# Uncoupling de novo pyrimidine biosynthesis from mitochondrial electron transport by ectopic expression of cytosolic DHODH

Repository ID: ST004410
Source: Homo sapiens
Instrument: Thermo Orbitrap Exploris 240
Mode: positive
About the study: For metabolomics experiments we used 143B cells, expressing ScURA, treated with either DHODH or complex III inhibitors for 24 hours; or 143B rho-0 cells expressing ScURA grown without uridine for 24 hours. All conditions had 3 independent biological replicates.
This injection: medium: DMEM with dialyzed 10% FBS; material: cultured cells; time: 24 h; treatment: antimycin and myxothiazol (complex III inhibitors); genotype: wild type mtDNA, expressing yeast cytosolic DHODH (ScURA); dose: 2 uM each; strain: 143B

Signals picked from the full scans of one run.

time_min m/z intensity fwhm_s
14.88 236.909 6.8e5 20
14.88 96.928 6.4e5 8
14.88 314.788 1.2e5 7
14.88 420.752 1.1e5 9
14.88 354.780 9.7e4 8
14.88 734.699 9.3e4 10
14.88 606.754 8.0e4 6
14.88 632.681 7.1e4 11
14.88 323.836 6.7e4 8
14.88 694.681 6.2e4 10
14.89 252.883 2.7e5 10
14.89 243.981 1.1e5 22
14.89 277.095 1.0e5 19
14.89 276.863 6.7e4 8
14.89 566.735 6.5e4 9
14.89 290.839 6.4e4 8
14.91 374.795 7.5e4 8
14.93 250.051 5.4e5 23
14.93 334.803 7.8e4 14
14.94 214.927 1.6e5 17
14.94 232.040 7.2e4 21
15.00 624.777 9.3e4 13
15.08 608.778 6.0e4 22
15.11 440.839 2.5e5 28
15.11 564.840 1.5e5 22
15.11 524.821 1.4e5 36
15.13 568.785 1.3e5 24
15.13 670.804 1.0e5 27
15.15 462.821 3.9e5 26
15.15 502.813 1.7e5 30
15.15 732.804 8.1e4 26
15.16 252.928 1.8e5 23
15.16 586.822 1.3e5 26
15.16 648.822 1.1e5 23
15.16 608.803 1.1e5 24
15.18 171.113 8.8e5 34
15.18 296.918 1.4e5 24
15.18 464.883 1.3e5 24
15.18 546.803 8.0e4 30
15.18 692.786 7.0e4 26
15.18 816.787 6.8e4 15
15.19 630.785 6.5e4 20
15.22 318.900 4.6e5 26
15.22 548.866 1.3e5 21
15.22 530.829 1.0e5 18
15.24 424.865 3.3e5 23
15.24 380.901 1.0e5 25
15.24 314.903 7.7e4 23
15.26 570.848 1.7e5 21
15.26 632.848 1.5e5 20
15.26 508.847 1.4e5 19
15.26 526.884 1.4e5 23
15.27 340.882 9.9e5 25
15.27 380.875 5.2e5 24
15.27 402.883 3.1e5 26
15.27 486.865 2.1e5 22
15.27 486.839 2.0e5 20
15.27 654.830 1.1e5 19
15.27 716.830 9.6e4 20
15.27 676.812 7.8e4 18
15.29 446.847 3.9e5 22
15.29 552.811 1.7e5 20
15.29 592.829 1.1e5 19
15.29 614.811 8.0e4 17
15.29 666.775 6.8e4 23
15.29 636.793 6.1e4 17
15.30 560.810 1.1e5 22
15.30 358.893 1.0e5 23
15.30 644.793 7.4e4 25
15.32 432.838 6.8e4 29
15.34 343.145 2.7e5 31
15.34 538.828 1.4e5 30
15.35 706.794 7.9e4 22
15.37 684.812 1.1e5 25
15.37 476.828 8.7e4 29
15.37 600.829 5.9e4 25
15.38 171.113 9.2e5 16
15.41 516.846 1.3e5 33
15.41 578.847 9.3e4 33
15.41 410.882 6.6e4 43
15.43 494.864 9.7e4 36
15.45 392.845 1.9e5 33
15.46 326.874 3.5e5 38
15.48 348.882 2.0e5 41
15.48 432.864 1.3e5 37
15.48 554.802 9.3e4 29
15.48 622.811 7.6e4 25
15.49 286.881 5.9e5 42
15.49 370.863 2.0e5 39
15.51 470.820 1.0e5 39
15.51 448.812 6.3e4 37
15.52 342.848 2.1e5 35
15.52 454.846 1.5e5 34
15.52 492.802 7.6e4 28
15.52 700.785 6.3e4 36
15.54 532.820 8.5e4 24
15.54 448.838 8.2e4 29
15.55 386.837 1.2e5 30
15.60 302.855 3.1e5 33
15.60 408.819 1.2e5 32
15.60 304.892 1.0e5 42
15.60 158.165 7.9e4 77
15.60 630.810 7.5e4 32
15.60 320.866 6.0e4 30
15.62 264.899 1.1e6 48
15.62 484.827 1.7e5 36
15.62 590.792 6.6e4 29
15.62 606.766 6.2e4 21
15.67 364.855 1.2e5 31
15.67 568.809 9.3e4 31
15.67 494.793 6.7e4 25
15.68 546.828 1.4e5 31
15.68 426.856 7.0e4 32
15.70 296.847 1.2e5 28
15.70 282.910 8.1e4 49
15.71 280.873 5.9e5 33
15.71 478.819 2.5e5 30
15.71 318.829 8.0e4 26
15.71 584.784 7.7e4 25
15.71 358.822 6.9e4 20
15.73 562.802 1.0e5 28
15.76 500.801 1.2e5 29
15.76 682.774 1.0e5 28
15.77 462.845 4.5e5 32
15.77 456.837 3.1e5 30
15.77 274.865 9.4e4 30
15.77 282.871 6.1e4 30
15.79 258.891 5.7e5 37
15.81 171.113 1.0e6 18
15.81 123.055 1.1e5 292
15.81 676.766 9.1e4 25
15.81 698.748 8.3e4 23
15.85 440.863 5.7e5 40
15.85 638.810 2.0e5 30
15.87 236.909 5.6e5 43
15.87 472.811 6.7e4 24
15.88 654.784 1.1e5 27
15.90 616.828 2.9e5 38
15.90 660.792 1.4e5 31
15.92 434.855 3.3e5 34
15.92 176.967 6.5e4 29
15.93 632.802 1.2e5 27
15.95 418.881 8.0e5 51
15.95 412.873 3.4e5 38
15.96 610.821 1.3e5 29
15.98 814.774 7.8e4 29
15.99 594.845 3.9e5 81
15.99 792.793 9.9e4 30
15.99 280.914 9.1e4 127
16.03 156.077 9.0e4 40
16.03 297.243 7.5e4 493
16.04 588.839 1.3e5 35
16.06 214.927 2.2e5 49
16.09 168.946 3.8e5 4
16.09 62.982 3.6e5 4
16.09 118.086 9.4e4 251
16.12 289.237 7.9e4 210
16.18 390.891 1.4e5 51
16.18 314.217 6.7e4 273
16.18 176.092 6.1e4 196
16.20 148.097 1.6e5 229
16.20 150.113 1.3e5 232
16.20 267.144 7.0e4 318
16.23 269.211 1.4e5 489
16.24 253.216 7.0e4 211
16.26 175.097 1.4e5 282
16.26 132.102 7.2e4 244
16.29 770.811 1.5e5 73
16.29 286.213 6.9e4 96
16.32 212.089 6.8e4 19
16.34 414.863 6.2e4 81
16.35 257.978 1.6e5 94
16.35 285.200 9.3e4 99
16.37 158.961 1.3e5 108
16.40 212.098 2.3e5 8
16.40 748.828 2.2e5 75
16.40 212.089 8.3e4 23
16.40 176.976 6.4e4 17
16.42 190.107 4.1e5 198
16.43 176.974 1.6e5 4
16.43 97.991 1.3e5 124
16.46 195.088 1.3e5 111
16.46 98.071 1.1e5 11
16.48 572.863 5.9e5 92
16.48 430.837 1.0e5 86
16.48 239.967 8.7e4 91
16.48 196.080 7.9e4 102
16.49 298.186 1.0e5 497
16.49 302.976 9.0e4 123
16.51 239.149 5.9e5 272
16.51 103.087 7.5e4 84
16.56 280.994 1.8e5 93
16.57 374.905 8.4e4 72
16.59 214.091 4.7e5 108
16.59 212.089 8.4e4 21
16.59 585.817 6.4e4 45
16.60 420.857 1.2e5 112
16.62 353.939 9.3e4 59
16.62 392.915 8.0e4 70
16.62 308.091 6.3e4 60
16.63 726.846 2.4e5 63
16.63 255.232 9.8e4 189
16.63 376.894 8.2e4 59
16.63 596.822 7.9e4 82
16.65 107.070 9.2e4 197
16.65 584.819 7.3e4 52
16.67 87.044 9.9e4 280
16.67 176.976 6.1e4 46
16.68 412.864 9.4e4 86
16.68 213.095 7.7e4 62
16.68 572.851 7.6e4 69
16.68 283.263 7.0e4 195
16.68 376.921 6.3e4 88
16.70 528.899 6.8e5 65
16.70 315.942 1.5e5 101
16.70 259.966 1.1e5 87
16.70 409.853 9.1e4 57
16.70 431.909 7.2e4 65
16.70 274.915 6.5e4 82
16.70 431.835 6.1e4 85
16.71 704.864 1.8e5 58
16.71 398.876 1.3e5 83
16.71 552.858 1.1e5 56
16.71 550.869 9.7e4 60
16.73 393.920 1.1e5 63
16.73 290.944 9.3e4 81
16.74 354.940 1.0e5 69
16.74 606.801 6.9e4 67
16.74 176.966 6.7e4 45
16.76 235.966 2.6e5 92
16.77 178.975 1.1e5 91
16.77 390.882 6.8e4 69
16.79 151.097 5.5e5 332
16.79 149.081 6.0e4 188
16.81 397.993 8.0e4 69
16.81 100.077 7.5e4 5
16.81 222.029 6.7e4 36
16.84 550.881 8.8e5 72
16.84 588.827 7.1e4 56
16.85 257.948 1.3e5 110
16.85 273.955 8.3e4 69
16.88 396.887 1.2e5 87
16.88 212.089 9.7e4 38
16.88 176.967 8.0e4 28
16.88 566.845 7.5e4 48
16.88 295.937 6.1e4 90
16.92 264.899 5.6e5 4
16.92 128.954 3.3e5 4
16.92 462.845 2.9e5 4
16.92 638.810 1.3e5 4
16.95 284.197 5.5e5 104
16.95 408.855 8.3e4 69
16.96 299.258 1.3e5 169
16.96 257.153 1.2e5 78
16.98 574.840 1.1e5 65
16.98 115.964 1.0e5 161
17.02 212.098 1.8e5 4
17.04 178.107 2.3e5 228
17.04 328.197 1.8e5 492
17.04 416.874 7.5e4 102
17.06 139.018 7.9e4 124
17.06 270.191 6.1e4 255
17.07 212.090 9.1e4 5
17.09 254.160 1.3e5 492
17.09 196.126 9.4e4 276
17.09 273.918 8.3e4 93
17.10 255.945 1.7e5 85
17.10 238.129 1.3e5 479
17.10 306.264 9.0e4 273
17.13 212.102 7.5e4 18
17.13 101.071 7.2e4 10
17.15 277.927 9.9e4 101
17.17 85.076 1.4e5 83
17.18 286.881 1.1e5 4
17.20 212.090 8.6e4 22
17.21 217.107 1.0e5 318
17.23 156.991 1.7e5 179
17.23 157.989 1.1e5 167
17.23 123.040 1.0e5 123
17.28 195.123 1.0e6 328
17.28 223.118 2.2e5 500
17.28 282.155 6.6e4 317
17.28 119.070 6.4e4 256
17.28 159.113 5.9e4 222
17.29 212.099 1.4e5 5
17.29 268.139 1.1e5 492
17.31 256.176 2.0e5 260
17.31 168.123 1.8e5 250
17.31 240.144 1.7e5 232
17.31 428.276 8.3e4 85
17.37 335.279 8.2e4 495
17.40 224.113 7.9e4 194
17.42 312.165 9.5e4 496
17.43 294.866 9.2e4 100
17.43 194.102 7.4e4 177
17.43 106.086 7.3e4 126
17.46 352.306 2.2e5 500
17.46 161.096 8.9e4 29
17.48 410.041 1.3e5 135
17.48 210.134 1.0e5 318
17.48 293.222 7.7e4 21
17.49 378.285 8.0e4 494
17.51 234.185 1.3e5 28
17.53 340.268 2.9e5 24
17.53 86.060 1.1e5 482
17.54 220.133 2.9e5 28
17.54 243.207 6.7e4 19
17.54 212.090 5.9e4 15
17.57 331.002 1.2e5 21
17.57 380.301 8.4e4 496
17.57 276.931 7.4e4 59
17.59 199.169 1.8e5 31
17.59 304.248 1.2e5 20
17.59 213.149 5.9e4 293
17.60 327.008 3.3e5 31
17.60 247.227 2.3e5 293
17.60 308.280 1.9e5 502
17.60 197.129 1.2e5 30
17.60 264.253 9.1e4 224
17.62 316.285 1.2e5 22
17.62 287.222 8.1e4 16
17.62 259.190 8.0e4 17
17.64 253.191 6.9e4 24
17.67 104.071 8.2e5 392
17.70 90.091 1.0e5 292
17.71 223.181 1.6e5 36
17.71 238.180 9.6e4 36
17.71 278.212 9.0e4 15
17.71 235.181 6.5e4 18
17.73 340.894 1.4e5 64
17.73 181.134 8.6e4 27
17.75 279.159 6.6e5 15
17.75 87.092 1.1e5 129
17.75 258.243 1.1e5 19
17.75 232.181 1.1e5 18
17.75 209.154 9.5e4 27
17.75 244.227 6.3e4 19
17.76 275.176 2.5e5 16
17.76 324.217 1.9e5 14
17.76 149.023 1.7e5 15
17.76 205.086 6.4e4 12
17.78 74.096 1.0e6 39
17.78 234.918 6.3e5 4
17.78 274.910 4.9e5 4
17.78 264.899 3.6e5 68
17.78 228.196 3.4e5 45
17.78 286.881 1.5e5 62
17.78 388.227 1.3e5 17
17.78 250.892 1.3e5 4
17.78 316.189 1.3e5 4
17.78 226.904 1.1e5 8
17.78 236.201 7.5e4 20
17.78 158.986 7.3e4 174
17.79 462.845 1.1e5 65
17.79 344.228 9.8e4 501
17.82 272.259 2.1e5 31
17.82 362.876 9.0e4 66
17.84 225.196 1.9e5 48
17.84 231.186 1.1e5 18
17.84 182.118 8.6e4 26
17.86 171.113 1.1e6 6
17.86 111.092 1.3e5 123
17.86 391.285 1.0e5 21
17.87 112.087 6.8e4 119
17.90 247.181 7.1e4 14
17.90 454.005 6.2e4 76
17.93 220.935 1.1e6 38
17.93 146.165 5.2e5 69
17.95 432.023 8.6e4 83
17.95 220.170 6.7e4 19
18.00 419.316 9.7e4 27
18.01 663.454 7.2e4 37
18.04 171.113 1.0e6 7
18.04 338.342 5.1e5 19
18.06 383.400 1.1e5 17
18.06 681.484 7.8e4 33
18.08 708.512 9.6e4 34
18.09 310.192 1.2e5 20
18.11 100.112 1.3e5 498
18.14 194.085 6.6e5 23
18.15 171.113 1.0e6 12
18.15 680.481 1.6e5 34
18.15 103.087 9.3e4 6
18.15 98.071 7.3e4 5
18.25 128.954 5.9e5 43
18.34 113.107 3.6e5 147
18.38 72.081 2.7e5 157
18.39 128.954 5.5e5 6
18.44 202.922 7.1e4 97
18.50 128.954 5.8e5 4
18.60 88.076 3.1e5 359
18.63 128.954 5.8e5 12
18.68 115.123 3.9e5 151
18.78 158.165 9.1e4 139
18.79 128.954 6.0e5 27
18.79 250.892 6.9e4 172
18.86 171.113 8.3e5 14
18.89 234.918 2.7e5 182
18.89 186.912 8.9e4 101
19.00 168.946 1.7e5 201
